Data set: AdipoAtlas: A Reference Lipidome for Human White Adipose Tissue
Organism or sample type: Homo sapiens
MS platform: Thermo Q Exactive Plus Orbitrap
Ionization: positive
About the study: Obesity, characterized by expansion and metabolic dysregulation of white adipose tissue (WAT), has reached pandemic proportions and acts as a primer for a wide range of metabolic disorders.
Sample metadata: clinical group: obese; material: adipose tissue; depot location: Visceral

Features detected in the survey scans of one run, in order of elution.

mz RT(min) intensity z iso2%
159.028 1.24 1.9e6 - -
185.117 1.24 1.7e6 - -
365.157 1.24 1.7e6 - -
834.578 1.24 1.6e6 1 -
165.051 1.24 1.2e6 - -
261.131 1.24 1.1e6 - -
433.205 1.24 1.0e6 - -
436.328 1.24 7.1e5 - -
272.222 1.24 6.2e5 - -
273.084 1.25 2.0e6 1 -
182.093 1.25 1.1e6 - -
426.808 1.27 1.1e6 2 -
504.847 1.29 6.8e5 - -
208.156 1.29 4.8e5 - -
436.309 1.32 5.0e5 2 -
153.091 1.32 4.9e5 - -
229.143 1.32 4.6e5 - -
490.330 1.33 3.1e6 2 -
175.985 1.33 2.3e6 - -
266.173 1.33 2.0e6 1 -
426.306 1.33 2.0e6 - -
268.104 1.33 2.0e6 1 -
348.210 1.33 2.0e6 1 -
419.316 1.33 1.9e6 2 -
380.229 1.33 1.8e6 1 -
255.159 1.33 1.4e6 1 -
185.129 1.33 1.1e6 - -
272.186 1.33 1.1e6 1 -
504.346 1.33 1.1e6 - -
462.335 1.33 1.0e6 - -
970.726 1.33 1.0e6 1 -
177.981 1.33 1.0e6 - -
943.698 1.33 9.9e5 - -
968.710 1.33 8.1e5 - -
176.983 1.33 6.2e5 - -
309.206 1.33 6.1e5 - -
256.208 1.33 5.3e5 - -
986.721 1.33 5.0e5 - -
330.212 1.33 4.9e5 - -
171.102 1.33 4.8e5 - -
700.484 1.33 4.7e5 - -
289.249 1.33 4.5e5 - -
433.332 1.33 4.5e5 - -
246.170 1.36 2.1e6 1 -
251.201 1.36 2.1e6 - -
942.695 1.36 1.3e6 - -
227.128 1.36 9.4e5 - -
426.324 1.36 5.7e5 2 -
348.274 1.36 5.6e5 - -
969.714 1.36 5.2e5 - -
238.165 1.37 1.1e6 - -
229.143 1.37 5.2e5 - -
161.082 1.38 1.1e6 - -
165.077 1.38 9.7e5 - -
365.157 1.39 1.8e6 - -
477.231 1.39 1.5e6 1 -
548.328 1.39 1.1e6 1 -
372.259 1.39 8.7e5 - -
878.604 1.39 7.9e5 1 -
243.120 1.39 5.8e5 - -
962.626 1.39 5.6e5 1 -
249.157 1.39 5.0e5 - -
820.600 1.39 5.0e5 - -
192.160 1.40 1.9e6 - -
416.228 1.40 1.0e6 1 -
212.165 1.40 9.5e5 1 -
213.112 1.40 7.3e5 - -
262.165 1.40 4.7e5 - -
229.144 1.40 9.3e5 - -
962.721 1.40 5.4e5 1 -
448.319 1.41 2.6e6 2 -
247.154 1.41 1.3e6 - -
230.175 1.41 8.7e5 - -
245.138 1.41 7.2e5 - -
167.093 1.41 4.7e5 - -
441.330 1.42 1.5e6 1 -
722.497 1.42 5.8e5 2 -
458.322 1.42 5.6e5 2 -
199.999 1.43 3.1e6 - -
158.973 1.43 2.0e6 - -
274.274 1.43 1.8e6 - -
246.206 1.43 1.7e6 1 -
165.051 1.43 1.4e6 - -
202.994 1.43 1.2e6 - -
918.695 1.43 9.1e5 1 -
766.538 1.43 8.4e5 1 -
526.359 1.43 8.1e5 2 -
526.293 1.43 7.9e5 - -
946.725 1.43 7.8e5 - -
920.711 1.43 6.6e5 1 -
794.570 1.43 6.3e5 1 -
208.100 1.43 6.1e5 - -
323.181 1.43 6.1e5 - -
777.861 1.43 6.0e5 - -
944.709 1.43 5.5e5 1 -
162.969 1.43 5.3e5 - -
177.055 1.43 5.3e5 - -
792.553 1.43 5.2e5 1 -
483.377 1.43 5.0e5 - -
269.267 1.43 4.7e5 - -
165.077 1.46 1.4e6 - -
167.093 1.46 5.8e5 - -
161.082 1.46 1.6e6 - -
179.093 1.46 1.2e6 - -
369.352 1.46 7.4e5 - -
223.064 1.46 4.9e5 - -
151.098 1.49 3.6e6 - -
512.343 1.49 2.2e6 2 -
178.109 1.49 1.5e6 - -
175.098 1.49 1.0e6 - -
167.093 1.49 9.3e5 - -
183.138 1.49 8.3e5 - -
441.831 1.49 7.0e5 - -
625.519 1.49 6.1e5 - -
448.337 1.49 5.4e5 2 -
316.285 1.49 5.0e5 - -
183.063 1.50 8.2e5 - -
216.085 1.51 2.9e6 - -
158.092 1.52 8.2e5 - -
409.183 1.52 3.0e6 - -
521.257 1.52 2.1e6 1 -
470.333 1.52 1.7e6 - -
371.228 1.52 1.6e6 - -
477.231 1.52 1.2e6 - -
416.285 1.52 1.0e6 - -
371.265 1.52 7.5e5 - -
374.239 1.52 7.1e5 - -
902.575 1.52 6.7e5 - -
390.259 1.52 6.6e5 - -
246.243 1.52 6.5e5 - -
484.348 1.52 6.5e5 - -
592.354 1.52 6.1e5 - -
198.149 1.52 6.1e5 - -
167.093 1.53 7.3e5 - -
241.105 1.56 3.5e6 - -
236.149 1.56 2.5e6 1 -
284.099 1.56 7.6e5 - -
416.285 1.56 5.3e5 - -
192.124 1.57 2.0e6 1 -
177.114 1.57 1.3e6 - -
167.093 1.57 1.2e6 - -
204.125 1.57 1.2e6 1 -
179.129 1.57 9.4e5 - -
202.109 1.57 9.3e5 - -
206.140 1.57 8.9e5 - -
169.108 1.57 7.8e5 - -
231.135 1.57 7.6e5 - -
191.129 1.57 5.3e5 - -
166.098 1.57 5.1e5 - -
200.093 1.57 5.1e5 - -
176.093 1.58 9.8e5 - -
164.093 1.58 4.7e5 - -
393.209 1.59 2.2e6 - -
409.184 1.59 9.6e5 - -
453.210 1.59 9.0e5 - -
359.205 1.60 8.6e5 - -
505.390 1.60 5.2e5 2 -
627.535 1.61 1.9e6 1 -
201.112 1.61 1.6e6 - -
470.834 1.61 8.1e5 - -
887.564 1.61 7.5e5 1 -
211.133 1.61 6.1e5 - -
480.335 1.61 4.6e5 - -
463.343 1.66 1.1e6 2 -
278.186 1.66 5.6e5 2 -
745.012 1.66 4.6e5 - -
521.257 1.67 3.0e6 1 -
565.283 1.67 2.6e6 1 -
460.312 1.67 1.6e6 - -
904.591 1.67 1.4e6 1 18
217.105 1.67 8.3e5 - -
537.231 1.67 8.0e5 - -
152.057 1.67 7.8e5 - -
415.254 1.67 6.9e5 - -
270.218 1.67 6.7e5 - -
229.142 1.67 4.6e5 - -
165.051 1.68 1.7e6 - -
176.023 1.69 6.4e5 - -
369.352 1.70 5.4e5 - -
565.283 1.72 3.1e6 1 -
268.263 1.72 2.8e6 - -
317.100 1.72 2.5e6 - -
521.257 1.72 1.9e6 - -
534.356 1.72 1.5e6 2 -
350.196 1.72 1.2e6 1 -
418.265 1.72 7.5e5 1 -
324.202 1.72 6.7e5 - -
362.241 1.72 6.5e5 - -
527.403 1.72 6.3e5 - -
548.372 1.72 5.9e5 - -
766.523 1.72 5.7e5 2 -
367.207 1.72 5.7e5 - -
304.285 1.72 5.5e5 - -
173.079 1.72 5.2e5 - -
744.510 1.72 5.2e5 1 -
166.072 1.72 4.9e5 - -
506.361 1.72 4.8e5 2 -
492.346 1.72 1.2e6 2 -
780.539 1.72 5.2e5 1 -
159.970 1.76 3.5e6 - -
